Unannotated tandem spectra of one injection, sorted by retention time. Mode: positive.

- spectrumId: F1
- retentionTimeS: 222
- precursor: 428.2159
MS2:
426.2541 ... 7
426.1636 ... 5
425.2569 ... 8
425.2142 ... 6
298.2221 ... 6
291.1353 ... 9
274.1301 ... 16
273.1270 ... 100
255.1145 ... 19
245.1312 ... 12
232.0789 ... 8
218.1408 ... 7
217.1359 ... 32
216.1265 ... 40
182.0847 ... 10
181.1001 ... 6
173.1348 ... 8
159.1172 ... 6
159.0688 ... 19
138.0942 ... 8
123.1206 ... 13
120.0858 ... 20
110.0759 ... 31
101.0755 ... 6
86.1016 ... 7
84.0861 ... 7
72.0886 ... 7
70.0720 ... 8

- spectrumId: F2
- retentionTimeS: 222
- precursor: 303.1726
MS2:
232.0931 ... 2
181.1082 ... 8
180.1057 ... 100
164.0734 ... 3
162.0944 ... 3
161.1021 ... 2
138.0951 ... 13
136.0812 ... 4
134.1019 ... 3
133.1066 ... 2
124.0804 ... 23
121.0948 ... 7
120.0860 ... 7
107.0548 ... 3
96.0857 ... 7

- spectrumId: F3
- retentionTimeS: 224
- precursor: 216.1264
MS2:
153.0740 ... 7
141.0947 ... 100
130.0709 ... 10
129.0768 ... 5
105.0771 ... 5
105.0471 ... 5
99.0856 ... 16
93.0748 ... 5
76.0456 ... 5

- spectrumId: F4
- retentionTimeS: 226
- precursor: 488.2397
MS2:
488.2401 ... 26
341.1741 ... 3
296.1708 ... 3
295.1682 ... 13
251.1428 ... 3
170.1217 ... 7
167.0565 ... 10
166.0907 ... 3
166.0535 ... 100
148.0430 ... 5
145.0646 ... 4
139.0612 ... 2
138.0590 ... 18
126.0588 ... 10
122.0645 ... 14
120.0846 ... 5
108.0484 ... 8
102.0599 ... 2
86.1024 ... 2

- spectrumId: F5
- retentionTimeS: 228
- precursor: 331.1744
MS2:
331.1751 ... 93
287.2047 ... 2
269.1934 ... 5
260.1567 ... 5
259.1548 ... 100
241.1973 ... 2
145.1040 ... 2
137.1015 ... 2

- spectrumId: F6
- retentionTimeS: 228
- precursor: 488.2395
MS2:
488.2404 ... 29
485.2481 ... 4
295.1688 ... 10
263.1415 ... 4
244.0928 ... 8
243.1355 ... 8
243.0902 ... 38
233.1320 ... 6
229.1600 ... 4
227.1800 ... 4
199.1846 ... 9
197.1353 ... 7
181.1004 ... 6
180.1085 ... 5
170.1214 ... 9
167.0565 ... 7
166.0534 ... 100
150.0632 ... 4
148.0444 ... 4
145.0638 ... 15
138.0596 ... 26
126.0593 ... 10
122.0648 ... 9
120.0847 ... 12
116.0759 ... 4
110.0753 ... 4
108.0495 ... 9
86.1019 ... 11

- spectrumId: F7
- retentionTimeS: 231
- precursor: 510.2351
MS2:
510.2349 ... 100
508.2615 ... 3
507.2448 ... 4
452.1794 ... 3
435.1807 ... 2
434.1833 ... 11
376.1395 ... 9
358.2321 ... 7
357.2276 ... 37
331.2104 ... 18
318.1016 ... 9
286.0747 ... 3
281.1762 ... 3
274.1711 ... 3
273.1699 ... 22
260.0593 ... 20
255.1590 ... 4
240.0747 ... 3
229.1562 ... 4
215.1290 ... 13
203.1143 ... 3
188.0380 ... 6
184.0781 ... 3
180.1054 ... 9
174.0225 ... 5
157.9928 ... 5
120.0849 ... 3
110.0747 ... 3

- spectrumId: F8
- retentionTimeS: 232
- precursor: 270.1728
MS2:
195.1409 ... 12
177.1315 ... 48
159.1208 ... 34
153.1311 ... 68
151.1152 ... 55
151.0801 ... 11
149.1362 ... 65
136.1242 ... 18
135.1209 ... 100
135.0846 ... 19
134.1086 ... 16
133.1049 ... 100
131.0891 ... 30
123.0853 ... 13
121.1048 ... 19
119.0895 ... 12
117.0751 ... 21
109.0689 ... 14
107.0903 ... 89
105.0741 ... 47
105.0497 ... 16
97.0699 ... 29
95.0910 ... 16
93.0747 ... 93
91.0601 ... 31
83.0541 ... 26
81.0763 ... 21
79.0602 ... 42

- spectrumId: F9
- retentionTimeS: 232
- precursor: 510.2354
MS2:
510.2339 ... 100
508.2509 ... 3
507.2477 ... 6
434.1842 ... 10
376.1410 ... 12
358.2278 ... 9
357.2262 ... 49
336.1074 ... 4
333.1367 ... 4
332.2148 ... 5
331.2117 ... 20
318.1011 ... 9
286.0747 ... 6
281.1765 ... 4
274.1750 ... 3
273.1692 ... 24
260.0570 ... 17
229.1582 ... 21
215.1289 ... 15
188.0396 ... 14
185.1318 ... 6
180.1059 ... 9
174.0232 ... 4
157.9912 ... 6
157.1370 ... 7
148.0075 ... 6
120.0852 ... 6
86.1020 ... 6

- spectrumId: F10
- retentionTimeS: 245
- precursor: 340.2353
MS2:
273.1702 ... 11
271.1565 ... 4
217.0750 ... 9
189.1180 ... 3
182.0866 ... 2
164.0749 ... 5
159.1209 ... 2
147.1223 ... 3
136.0811 ... 6
132.0774 ... 4
131.0747 ... 100
130.0685 ... 8
123.0477 ... 2
119.0910 ... 2
107.0536 ... 3
104.0860 ... 3
103.0806 ... 30
99.0823 ... 2
85.0710 ... 5
59.0575 ... 7

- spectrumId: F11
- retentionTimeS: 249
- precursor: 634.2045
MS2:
555.2488 ... 3
554.2457 ... 7
538.2385 ... 8
537.2400 ... 31
536.2367 ... 100
534.2216 ... 6
522.2502 ... 4
521.2753 ... 3
520.2701 ... 16
518.2283 ... 3
503.2634 ... 2
502.2601 ... 7
484.2496 ... 6
462.2703 ... 3
395.2585 ... 5
148.0082 ... 4

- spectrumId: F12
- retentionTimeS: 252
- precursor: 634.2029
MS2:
555.2488 ... 3
554.2482 ... 9
539.2386 ... 2
538.2388 ... 10
537.2393 ... 30
536.2361 ... 100
534.2204 ... 3
522.2506 ... 4
521.2739 ... 3
520.2695 ... 15
518.2252 ... 3
503.2638 ... 2
502.2601 ... 7
484.2496 ... 5
462.2688 ... 3
395.2558 ... 5
148.0084 ... 3

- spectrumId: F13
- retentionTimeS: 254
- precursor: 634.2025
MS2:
555.2467 ... 3
554.2461 ... 9
538.2360 ... 9
537.2390 ... 31
536.2360 ... 100
534.2227 ... 2
522.2479 ... 5
521.2734 ... 5
520.2693 ... 17
518.2264 ... 3
502.2612 ... 8
500.2125 ... 2
484.2505 ... 6
462.2691 ... 3
395.2572 ... 5
148.0083 ... 4

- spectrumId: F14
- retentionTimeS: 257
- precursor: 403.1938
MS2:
403.1954 ... 95
401.2242 ... 3
400.2759 ... 4
386.1395 ... 3
371.1041 ... 3
357.1584 ... 5
348.2860 ... 4
346.1980 ... 4
345.1900 ... 12
332.1785 ... 13
331.1747 ... 100
330.2162 ... 3
273.1687 ... 15
219.0839 ... 3
215.1003 ... 3
203.1070 ... 3
179.1118 ... 4
161.1355 ... 2
156.0820 ... 3
149.0988 ... 3
135.0865 ... 3
133.1051 ... 3
123.1218 ... 2
119.0882 ... 4
109.1077 ... 3

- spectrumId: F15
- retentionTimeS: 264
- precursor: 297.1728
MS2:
286.1651 ... 21
285.1613 ... 100
284.1523 ... 7
283.1466 ... 21
272.1517 ... 9
271.1452 ... 27
270.1368 ... 26
269.1294 ... 17
265.1339 ... 9
239.1531 ... 8
226.1461 ... 12
225.1399 ... 29
212.1311 ... 28
211.1271 ... 61
210.1157 ... 6
180.1075 ... 13
164.0744 ... 40
136.0802 ... 25
132.0862 ... 7
126.0963 ... 23
125.0867 ... 13
124.0797 ... 47
120.0860 ... 10
110.0658 ... 25
107.0534 ... 8
96.0848 ... 9
84.0901 ... 6
83.0907 ... 12

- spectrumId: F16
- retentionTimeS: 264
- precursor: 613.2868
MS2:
594.3381 ... 9
593.3338 ... 25
591.3190 ... 13
537.2422 ... 8
536.2346 ... 29
506.1955 ... 11
498.2886 ... 11
492.2470 ... 20
491.2365 ... 34
490.2316 ... 39
480.2784 ... 23
468.2469 ... 9
464.2692 ... 7
463.2715 ... 39
462.2681 ... 100
367.1605 ... 12
366.1541 ... 36
365.1483 ... 70
344.1724 ... 25
343.1675 ... 28
338.2610 ... 8
337.2540 ... 30
325.1537 ... 17
313.1539 ... 14
227.1458 ... 7
202.0865 ... 15
180.1056 ... 18
126.0267 ... 7

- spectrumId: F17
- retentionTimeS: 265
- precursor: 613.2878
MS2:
593.3318 ... 7
591.3209 ... 6
536.2364 ... 14
520.2707 ... 5
502.2585 ... 5
498.2869 ... 11
492.2465 ... 13
491.2395 ... 13
490.2332 ... 18
481.2821 ... 11
480.2777 ... 22
464.2697 ... 6
463.2697 ... 35
462.2671 ... 100
367.1579 ... 5
366.1550 ... 19
365.1488 ... 44
344.1736 ... 7
343.1653 ... 11
338.2565 ... 10
337.2538 ... 28
325.1551 ... 9
321.1591 ... 7
319.2439 ... 6
210.0788 ... 8
202.0874 ... 8
180.1047 ... 18
126.0257 ... 6

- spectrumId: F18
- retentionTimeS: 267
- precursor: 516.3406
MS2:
514.3057 ... 10
514.2705 ... 13
513.3043 ... 10
513.2678 ... 12
462.2678 ... 11
449.2708 ... 33
369.2036 ... 9
344.1720 ... 8
343.1652 ... 10
335.2137 ... 8
293.2106 ... 12
208.0699 ... 7
189.1136 ... 10
180.1058 ... 12
173.1364 ... 7
167.0952 ... 7
165.0972 ... 9
159.1198 ... 11
156.0792 ... 9
131.0736 ... 100
130.0723 ... 9
126.0252 ... 21
121.1035 ... 7
110.0766 ... 9
109.0703 ... 7
107.0878 ... 7
105.0746 ... 7
103.0791 ... 14

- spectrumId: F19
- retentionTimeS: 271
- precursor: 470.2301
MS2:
468.3044 ... 8
467.2901 ... 2
422.2996 ... 2
369.1956 ... 5
367.1824 ... 3
351.1855 ... 6
349.1724 ... 3
347.1553 ... 5
346.1488 ... 22
345.1465 ... 100
333.1796 ... 3
309.2013 ... 3
262.1262 ... 3
261.1263 ... 17
259.1117 ... 3
247.0870 ... 3
233.1305 ... 2
180.1060 ... 7
164.0723 ... 3
156.0813 ... 5
145.1058 ... 3
123.1219 ... 2
121.1047 ... 2
119.0902 ... 2
110.0750 ... 3

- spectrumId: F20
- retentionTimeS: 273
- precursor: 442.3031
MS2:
389.2688 ... 9
387.2591 ... 8
375.2365 ... 66
371.2585 ... 10
353.2478 ... 18
336.2413 ... 8
335.2367 ... 10
271.2064 ... 8
252.1948 ... 8
189.1173 ... 9
178.0611 ... 12
177.0582 ... 51
159.0912 ... 9
157.1061 ... 9
147.1172 ... 9
145.1055 ... 11
145.0321 ... 22
140.1105 ... 15
137.0641 ... 23
132.0787 ... 11
131.0746 ... 100
130.0923 ... 11
124.0788 ... 29
120.0851 ... 11
117.0580 ... 9
111.0596 ... 16
107.0914 ... 10
103.0804 ... 10

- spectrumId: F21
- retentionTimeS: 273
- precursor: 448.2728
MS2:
446.2738 ... 7
406.3098 ... 6
395.2947 ... 3
377.2444 ... 5
376.2415 ... 15
375.2377 ... 100
369.1988 ... 5
351.1862 ... 8
317.1969 ... 3
293.2148 ... 4
271.2086 ... 4
253.1973 ... 6
159.1227 ... 3
156.0813 ... 8
150.0620 ... 2
147.1225 ... 3
145.1047 ... 3
140.1114 ... 9
137.0623 ... 3
136.0667 ... 3
135.1200 ... 3
134.0315 ... 5
133.0354 ... 3
124.0805 ... 10
110.0761 ... 9
104.0581 ... 3
95.0926 ... 2
81.0763 ... 2

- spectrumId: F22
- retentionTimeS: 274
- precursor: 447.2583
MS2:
447.2593 ... 88
445.2590 ... 4
377.2413 ... 3
376.2404 ... 19
375.2379 ... 100
369.1968 ... 5
351.1870 ... 6
271.2068 ... 3
253.1948 ... 4
156.0809 ... 5
147.1218 ... 2
140.1118 ... 9
136.0667 ... 2
135.1216 ... 2
133.0361 ... 2
124.0808 ... 8
110.0757 ... 5

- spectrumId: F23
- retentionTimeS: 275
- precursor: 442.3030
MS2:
442.3045 ... 6
423.2762 ... 6
375.2361 ... 62
371.2628 ... 8
354.2539 ... 6
353.2507 ... 11
317.1996 ... 6
309.0842 ... 5
301.0611 ... 5
260.0426 ... 5
256.0441 ... 6
255.1709 ... 6
253.1931 ... 11
228.0500 ... 13
177.0583 ... 21
175.1188 ... 7
166.0873 ... 6
163.1160 ... 6
159.1218 ... 7
145.1046 ... 7
145.0323 ... 6
140.1122 ... 10
137.0640 ... 20
131.0745 ... 100
130.0906 ... 12
124.0817 ... 15
111.0833 ... 6
103.0803 ... 15

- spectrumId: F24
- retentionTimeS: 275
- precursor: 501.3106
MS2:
499.2994 ... 3
498.3195 ... 3
463.2702 ... 3
386.2484 ... 4
371.2599 ... 7
353.2507 ... 7
345.1458 ... 3
337.2523 ... 3
319.2432 ... 3
274.1668 ... 15
273.1622 ... 65
246.1714 ... 25
245.1681 ... 100
230.1633 ... 3
229.1575 ... 8
227.1463 ... 3
218.1775 ... 12
217.1734 ... 55
159.1171 ... 4
135.1039 ... 3
134.1009 ... 18
133.0885 ... 3
132.0851 ... 13
126.0269 ... 3
116.0748 ... 15
105.0733 ... 3
98.1018 ... 22
86.1010 ... 6

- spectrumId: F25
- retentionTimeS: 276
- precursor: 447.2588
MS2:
447.2584 ... 100
445.2643 ... 11
406.3082 ... 4
389.2539 ... 10
376.2402 ... 17
375.2378 ... 70
369.1951 ... 6
351.1847 ... 5
309.0872 ... 3
291.1986 ... 5
279.2395 ... 3
275.2033 ... 3
271.2083 ... 5
253.1970 ... 7
231.0499 ... 5
165.0952 ... 8
161.1381 ... 3
159.1236 ... 3
156.0811 ... 7
145.1040 ... 3
140.1100 ... 5
136.0671 ... 7
134.0317 ... 3
131.0922 ... 4
124.0798 ... 7
110.0772 ... 7
95.0914 ... 3
88.0265 ... 2

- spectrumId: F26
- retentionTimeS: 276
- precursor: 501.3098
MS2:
499.3113 ... 6
466.3451 ... 13
462.2652 ... 8
448.3361 ... 11
371.2611 ... 18
353.2506 ... 7
337.2544 ... 6
319.2390 ... 6
317.0691 ... 13
274.1662 ... 13
273.1632 ... 56
246.1731 ... 17
245.1678 ... 100
229.1570 ... 9
218.1747 ... 10
217.1730 ... 52
213.1679 ... 6
208.0677 ... 7
162.0591 ... 6
161.1371 ... 6
159.1196 ... 6
134.1001 ... 11
132.0836 ... 11
126.0276 ... 6
116.0751 ... 24
107.0889 ... 6
98.1012 ... 37
86.1021 ... 11

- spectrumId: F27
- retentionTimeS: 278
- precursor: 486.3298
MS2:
484.2875 ... 4
484.2510 ... 3
419.2659 ... 28
369.1961 ... 7
361.1705 ... 5
360.1644 ... 24
359.1618 ... 100
359.1155 ... 5
358.1496 ... 4
351.1853 ... 6
349.1706 ... 3
332.1702 ... 7
331.1661 ... 23
299.1413 ... 5
281.1344 ... 4
272.1487 ... 4
271.1437 ... 9
233.1685 ... 3
194.0857 ... 3
180.1071 ... 5
171.1193 ... 3
164.0748 ... 3
156.0785 ... 4
152.0765 ... 5
147.1202 ... 4
131.0750 ... 35
121.1044 ... 4
103.0792 ... 13

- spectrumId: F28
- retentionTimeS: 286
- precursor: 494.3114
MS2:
491.2827 ... 15
412.2871 ... 15
397.2723 ... 12
376.2125 ... 31
367.1277 ... 12
349.1696 ... 19
331.2124 ... 13
331.0809 ... 21
330.2088 ... 66
313.1847 ... 47
312.1979 ... 100
304.1937 ... 21
288.1720 ... 12
287.1670 ... 39
277.2187 ... 12
258.1854 ... 31
245.1557 ... 29
204.0681 ... 23
182.0858 ... 14
180.1058 ... 16
165.0583 ... 12
161.0628 ... 18
157.0698 ... 15
147.1189 ... 14
136.0785 ... 27
134.0653 ... 23
133.0688 ... 13
109.1052 ... 15

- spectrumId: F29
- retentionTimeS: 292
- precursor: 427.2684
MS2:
427.2681 ... 100
425.2492 ... 11
371.2591 ... 14
371.2089 ... 6
356.2667 ... 6
355.2651 ... 13
354.2534 ... 5
353.2478 ... 8
335.2346 ... 5
228.0487 ... 5
227.1809 ... 5
213.1672 ... 5
175.1198 ... 5
173.1351 ... 8
163.1155 ... 5
161.1349 ... 8
159.1205 ... 8
157.1022 ... 7
151.1141 ... 5
149.1364 ... 4
145.1055 ... 6
137.0661 ... 7
133.1036 ... 5
121.1038 ... 6
119.0893 ... 8
107.0918 ... 5
93.0757 ... 5
81.0740 ... 4

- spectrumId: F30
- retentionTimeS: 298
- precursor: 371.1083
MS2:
355.2664 ... 17
256.0459 ... 6
229.0526 ... 14
228.0511 ... 100
215.1822 ... 3
213.1687 ... 6
199.1513 ... 6
185.1368 ... 5
181.1284 ... 3
175.1532 ... 3
173.1370 ... 4
161.1355 ... 6
159.1216 ... 7
147.1208 ... 5
145.1064 ... 5
143.0898 ... 3
135.1208 ... 6
133.1063 ... 5
131.0893 ... 5
123.1226 ... 2
121.1036 ... 4
119.0903 ... 5
116.0742 ... 3
107.0894 ... 4
105.0752 ... 4
95.0919 ... 3
93.0751 ... 3
81.0765 ... 3

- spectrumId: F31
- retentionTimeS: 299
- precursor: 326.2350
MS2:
262.2205 ... 9
195.1415 ... 15
177.1288 ... 31
159.1216 ... 39
153.1315 ... 11
151.1159 ... 30
149.1367 ... 46
135.1204 ... 46
135.0841 ... 16
134.1100 ... 13
133.1054 ... 90
132.1056 ... 64
131.0889 ... 30
123.0836 ... 14
121.1072 ... 10
119.0901 ... 20
117.0742 ... 16
109.1060 ... 8
109.0685 ... 7
107.0900 ... 20
105.0758 ... 19
99.0493 ... 9
93.0747 ... 29
91.0598 ... 18
86.1014 ... 100
83.0553 ... 21
81.0760 ... 15
79.0606 ... 35

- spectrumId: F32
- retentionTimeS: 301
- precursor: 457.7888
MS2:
455.2641 ... 7
447.2406 ... 9
432.2697 ... 4
431.2639 ... 4
429.2276 ... 6
427.1961 ... 5
390.2556 ... 10
389.2530 ... 100
389.1741 ... 5
387.2365 ... 4
369.1965 ... 5
355.2660 ... 12
351.1884 ... 9
189.1299 ... 6
175.1160 ... 4
161.1358 ... 5
159.1206 ... 7
149.1005 ... 20
147.1191 ... 6
145.1062 ... 5
137.1002 ... 5
135.1201 ... 5
133.1057 ... 8
131.0740 ... 34
109.1055 ... 4
107.0915 ... 5
105.0737 ... 6
103.0796 ... 7

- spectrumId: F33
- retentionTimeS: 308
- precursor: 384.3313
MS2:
382.2649 ... 9
366.3209 ... 18
365.3193 ... 41
349.2943 ... 31
348.2933 ... 100
330.2799 ... 5
278.2492 ... 6
259.2116 ... 5
232.1182 ... 11
231.2143 ... 8
179.1451 ... 10
161.1371 ... 8
159.1195 ... 6
149.1377 ... 6
147.1206 ... 7
145.1047 ... 6
135.1218 ... 11
133.1064 ... 10
125.0982 ... 5
121.1069 ... 7
119.0886 ... 6
109.1045 ... 5
107.0913 ... 5
98.0656 ... 5
95.0900 ... 9
81.0722 ... 8
79.0599 ... 5
72.0862 ... 11

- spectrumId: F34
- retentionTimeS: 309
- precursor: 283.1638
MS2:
269.1078 ... 12
233.1325 ... 23
232.1243 ... 10
224.1268 ... 100
223.1182 ... 10
215.1227 ... 67
214.1159 ... 10
206.1175 ... 41
203.1046 ... 9
200.1171 ... 10
197.1124 ... 14
196.1002 ... 14
194.0994 ... 8
190.0977 ... 8
187.1079 ... 14
181.0934 ... 9
161.1363 ... 10
159.1202 ... 19
147.1205 ... 11
145.1051 ... 13
135.1208 ... 8
133.1051 ... 10
131.0891 ... 8
119.0900 ... 9
107.0909 ... 10
105.0746 ... 14
95.0908 ... 19
93.0748 ... 9

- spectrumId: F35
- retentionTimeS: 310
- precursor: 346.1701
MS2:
293.2089 ... 4
228.0513 ... 10
195.1416 ... 3
180.1486 ... 12
180.1078 ... 3
179.1461 ... 100
149.1372 ... 5
139.1137 ... 3
135.1210 ... 3
133.1076 ... 3
123.0845 ... 7
95.0909 ... 3
91.0598 ... 3

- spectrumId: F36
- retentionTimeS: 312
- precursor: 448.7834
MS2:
447.2436 ... 100
446.2697 ... 19
445.2268 ... 7
430.2389 ... 6
429.2332 ... 38
428.2607 ... 7
411.2206 ... 12
410.2600 ... 7
373.2757 ... 6
356.2666 ... 6
355.2663 ... 31
271.2087 ... 7
253.1950 ... 24
213.1671 ... 7
173.1367 ... 6
161.1333 ... 9
159.1200 ... 18
147.1221 ... 13
145.1046 ... 9
140.1108 ... 38
138.0975 ... 9
135.1216 ... 13
133.1037 ... 10
131.0905 ... 6
124.0791 ... 46
121.1050 ... 9
105.0735 ... 7
95.0914 ... 9

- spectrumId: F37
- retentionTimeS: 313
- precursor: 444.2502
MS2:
444.2513 ... 21
441.2269 ... 3
429.2341 ... 5
400.2263 ... 3
355.2639 ... 3
279.1732 ... 8
253.1938 ... 8
252.1818 ... 9
251.1780 ... 56
235.1462 ... 8
223.1845 ... 2
207.1520 ... 20
199.1511 ... 3
179.1558 ... 2
159.1204 ... 3
149.1348 ... 2
148.0658 ... 3
145.1011 ... 2
140.1116 ... 21
139.0994 ... 8
138.0954 ... 100
130.0551 ... 3
124.1169 ... 2
124.0800 ... 10
123.0676 ... 2
122.0642 ... 26
120.0846 ... 3
109.1064 ... 3

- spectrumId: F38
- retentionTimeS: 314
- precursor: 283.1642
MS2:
271.1267 ... 13
269.1073 ... 12
233.1321 ... 27
224.1284 ... 100
223.1166 ... 9
215.1228 ... 64
206.1170 ... 37
205.1158 ... 9
203.1052 ... 9
200.1146 ... 11
197.1103 ... 12
196.1024 ... 9
190.0986 ... 11
187.1097 ... 14
181.1076 ... 8
161.1369 ... 10
159.1209 ... 13
147.1212 ... 8
145.1063 ... 16
144.0683 ... 9
133.1055 ... 19
131.0900 ... 11
121.1055 ... 13
119.0908 ... 15
107.0903 ... 10
93.0755 ... 9
91.0605 ... 8
85.0709 ... 8

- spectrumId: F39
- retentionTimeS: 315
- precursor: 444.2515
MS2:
444.2519 ... 19
442.2917 ... 9
441.2841 ... 18
355.2060 ... 9
354.2058 ... 24
353.1993 ... 10
339.1842 ... 9
337.1960 ... 19
336.1937 ... 27
335.1905 ... 23
318.1816 ... 9
317.1793 ... 7
279.1779 ... 9
269.1925 ... 8
252.1808 ... 13
251.1789 ... 58
207.1544 ... 22
191.1108 ... 7
173.1351 ... 8
159.1207 ... 7
149.1000 ... 22
145.1046 ... 8
140.1123 ... 18
139.0988 ... 10
138.0948 ... 100
133.1068 ... 10
124.0805 ... 19
122.0646 ... 22

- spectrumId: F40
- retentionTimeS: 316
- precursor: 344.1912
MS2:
241.1976 ... 7
241.1453 ... 6
240.2005 ... 15
240.1534 ... 16
239.1491 ... 100
223.1783 ... 6
222.1886 ... 46
220.1425 ... 6
219.1399 ... 25
187.0409 ... 11
179.1482 ... 13
175.1530 ... 7
171.1237 ... 8
161.1374 ... 8
155.1467 ... 13
139.0245 ... 14
133.1067 ... 12
121.1055 ... 8
120.0947 ... 6
119.0897 ... 11
109.1041 ... 8
107.0888 ... 6
95.0893 ... 9
93.0723 ... 5

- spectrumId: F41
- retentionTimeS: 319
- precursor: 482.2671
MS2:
354.2057 ... 12
353.2029 ... 74
339.1841 ... 2
337.1947 ... 3
336.1957 ... 15
335.1924 ... 100
318.1863 ... 4
317.1819 ... 25
290.1972 ... 3
289.1941 ... 15
279.1736 ... 4
245.1674 ... 3
241.1575 ... 2
188.1458 ... 7
177.1131 ... 3
176.1109 ... 19
169.1379 ... 3
162.1159 ... 3
160.0799 ... 3
158.0999 ... 5
86.1020 ... 3

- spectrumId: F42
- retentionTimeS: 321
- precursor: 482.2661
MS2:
371.2149 ... 2
355.2101 ... 2
354.2064 ... 13
353.2021 ... 66
337.2006 ... 3
336.1942 ... 18
335.1924 ... 100
318.1837 ... 3
317.1826 ... 23
289.1936 ... 6
241.1570 ... 4
176.1122 ... 6
162.1157 ... 2

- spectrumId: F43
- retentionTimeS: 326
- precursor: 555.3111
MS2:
555.3120 ... 100
553.2510 ... 3
455.3145 ... 5
454.3016 ... 8
426.2673 ... 3
378.2650 ... 3
334.2113 ... 5
333.2083 ... 21
297.1804 ... 3
277.0925 ... 7
274.1136 ... 6
243.1502 ... 3
231.1815 ... 3
203.1833 ... 6
189.1676 ... 7
183.0690 ... 6
164.0406 ... 6
157.0529 ... 3
148.1019 ... 3
144.1061 ... 11
133.1043 ... 6
131.0734 ... 4
130.0903 ... 13
130.0528 ... 3
122.0306 ... 5
119.0899 ... 7
105.0745 ... 5
85.0333 ... 20

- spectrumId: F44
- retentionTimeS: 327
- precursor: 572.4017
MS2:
505.3363 ... 28
492.3260 ... 2
489.2918 ... 3
472.2829 ... 2
471.2818 ... 3
455.3158 ... 5
453.2915 ... 2
247.1557 ... 3
233.1786 ... 3
189.1149 ... 7
175.1373 ... 6
142.9435 ... 4
132.0777 ... 8
131.0745 ... 100
117.0959 ... 8
104.0827 ... 2
103.0804 ... 12

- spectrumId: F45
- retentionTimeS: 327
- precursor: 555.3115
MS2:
555.3124 ... 100
553.3512 ... 5
553.3015 ... 7
553.2495 ... 8
523.3577 ... 15
511.3368 ... 9
473.3142 ... 8
457.3266 ... 6
456.3167 ... 18
455.3155 ... 95
454.3017 ... 17
378.2701 ... 7
333.2079 ... 21
277.0894 ... 20
274.1128 ... 5
243.1455 ... 6
203.1833 ... 6
189.1676 ... 6
183.0684 ... 6
163.1504 ... 6
144.1053 ... 8
132.0787 ... 5
131.0744 ... 61
130.0914 ... 13
122.0307 ... 6
121.1053 ... 7
103.0796 ... 10
85.0332 ... 19

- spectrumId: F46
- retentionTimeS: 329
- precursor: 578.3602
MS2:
578.3604 ... 77
507.3419 ... 5
506.3397 ... 22
505.3362 ... 100

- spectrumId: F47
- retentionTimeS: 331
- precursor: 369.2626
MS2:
369.2623 ... 100
367.2419 ... 4
355.2646 ... 11
334.3137 ... 2
254.2026 ... 3
245.1575 ... 2
227.1841 ... 3
211.1506 ... 3
161.1357 ... 3
159.1177 ... 3
149.1009 ... 4
147.1217 ... 4
145.1065 ... 6
135.0832 ... 2
133.1031 ... 5
123.1212 ... 3
121.1054 ... 4
107.0915 ... 3
105.0730 ... 3
95.0885 ... 5
93.0756 ... 3
91.0606 ... 2

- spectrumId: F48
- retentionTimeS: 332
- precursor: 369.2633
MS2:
369.2631 ... 100
367.2491 ... 6
355.2646 ... 14
334.3105 ... 6
247.1701 ... 4
237.1738 ... 3
227.1871 ... 4
227.1435 ... 5
213.1658 ... 5
201.1646 ... 3
171.1254 ... 3
147.1214 ... 7
119.0892 ... 5
95.0901 ... 4

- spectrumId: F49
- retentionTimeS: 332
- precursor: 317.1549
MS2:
315.0887 ... 3
258.0674 ... 20
242.0736 ... 15
240.0585 ... 27
228.0552 ... 3
224.0624 ... 13
222.0467 ... 26
214.0738 ... 4
206.0505 ... 10
204.0367 ... 10
196.0666 ... 7
181.1092 ... 11
180.1057 ... 100
178.0577 ... 7
173.1362 ... 2
166.0904 ... 5
162.0953 ... 4
152.0404 ... 2
147.1192 ... 3
138.0966 ... 6
134.1007 ... 3
133.1042 ... 4
124.0796 ... 16
121.0940 ... 5
120.0856 ... 5
109.1069 ... 4
107.0889 ... 3
95.0905 ... 5

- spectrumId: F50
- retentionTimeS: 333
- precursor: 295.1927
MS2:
232.1386 ... 10
224.1281 ... 6
211.1165 ... 5
203.1174 ... 21
185.0526 ... 5
180.1069 ... 8
174.0986 ... 14
171.1190 ... 5
166.0869 ... 10
165.0973 ... 7
161.0800 ... 6
159.1204 ... 7
154.0804 ... 21
153.0735 ... 6
147.1203 ... 5
145.1029 ... 6
143.0894 ... 7
133.1049 ... 6
131.0778 ... 10
123.0479 ... 100
119.0902 ... 12
111.0484 ... 7
109.1040 ... 9
107.0900 ... 7
105.0749 ... 7
95.0910 ... 8
91.0595 ... 9
79.0600 ... 6

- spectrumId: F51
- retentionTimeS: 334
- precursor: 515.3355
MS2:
515.3350 ... 100
513.3212 ... 17
495.2627 ... 2
468.2736 ... 3
467.2690 ... 21
466.2553 ... 3
465.2541 ... 11
450.2616 ... 6
449.2584 ... 36
448.2439 ... 2
447.2389 ... 3
432.2548 ... 3
431.2467 ... 18
429.2330 ... 2
414.2417 ... 2
413.2370 ... 10
393.1269 ... 2
367.1578 ... 7
366.1460 ... 3
365.1407 ... 9
349.1462 ... 4
348.1348 ... 2
347.1298 ... 9
329.1218 ... 3
303.1728 ... 5
195.1030 ... 4
181.1084 ... 4
180.1058 ... 27

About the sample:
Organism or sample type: Mus musculus
Instrument: impact
Preparation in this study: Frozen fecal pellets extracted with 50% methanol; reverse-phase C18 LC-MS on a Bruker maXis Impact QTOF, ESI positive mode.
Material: feces
Infection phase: post
Treatment: Trypanosoma cruzi infection (CL+Luc)
Method: LC-MS C18 positive ESI, maXis Impact
Extract: 50% methanol
Latitude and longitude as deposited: 32.84 N, 117.26 W
Health: Chagas disease (infected)
Time: day 64 post-infection
Keywords: Chagas, fecal, Trypanosoma cruzi
